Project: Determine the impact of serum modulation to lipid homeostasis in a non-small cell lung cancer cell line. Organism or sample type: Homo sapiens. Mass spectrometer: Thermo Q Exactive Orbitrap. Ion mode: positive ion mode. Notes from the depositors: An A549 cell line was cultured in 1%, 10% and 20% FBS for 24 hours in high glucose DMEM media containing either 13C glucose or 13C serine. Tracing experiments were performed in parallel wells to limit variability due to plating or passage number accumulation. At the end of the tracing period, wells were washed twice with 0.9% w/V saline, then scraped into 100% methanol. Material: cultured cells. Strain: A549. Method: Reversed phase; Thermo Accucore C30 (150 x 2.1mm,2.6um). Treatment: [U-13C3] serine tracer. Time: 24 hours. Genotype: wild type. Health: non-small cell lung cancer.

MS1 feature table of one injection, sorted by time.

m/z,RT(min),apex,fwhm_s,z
790.586,18.46,3.2e5,29,-
822.599,18.46,2.8e5,3,-
844.533,18.46,2.7e5,6,-
1159.845,18.46,2.6e5,5,-
535.557,18.46,1.8e5,4,-
338.179,18.46,1.1e5,5,-
1153.371,18.47,4.9e5,7,2
774.590,18.47,4.3e5,5,-
851.556,18.47,4.2e5,6,-
800.607,18.47,3.0e5,7,-
753.563,18.48,5.6e5,9,1
1331.154,18.48,5.6e5,5,1
744.543,18.48,5.2e5,6,-
1176.866,18.48,4.6e5,5,-
538.161,18.48,1.8e5,27,-
202.259,18.48,1.7e5,9,-
796.074,18.49,5.9e5,9,-
202.256,18.49,3.4e5,13,-
732.580,18.49,3.1e5,3,-
552.561,18.49,2.8e5,5,-
800.536,18.49,2.6e5,5,-
712.335,18.49,2.2e5,7,-
758.597,18.49,1.6e5,3,-
338.144,18.49,9.6e4,6,-
201.607,18.49,9.0e4,5,-
825.617,18.50,5.9e5,13,1
493.443,18.50,2.3e5,9,-
861.621,18.50,2.0e5,5,-
201.605,18.50,1.7e5,10,-
690.197,18.50,1.4e5,5,-
271.312,18.50,1.3e5,3,-
850.554,18.51,5.2e5,14,-
797.589,18.51,5.0e5,6,2
1188.869,18.51,4.0e5,5,2
1024.698,18.51,2.1e5,7,-
760.828,18.51,1.9e5,6,-
322.175,18.51,1.3e5,10,-
1177.378,18.52,6.2e5,5,2
1175.359,18.52,4.7e5,7,-
593.559,18.52,3.5e5,4,-
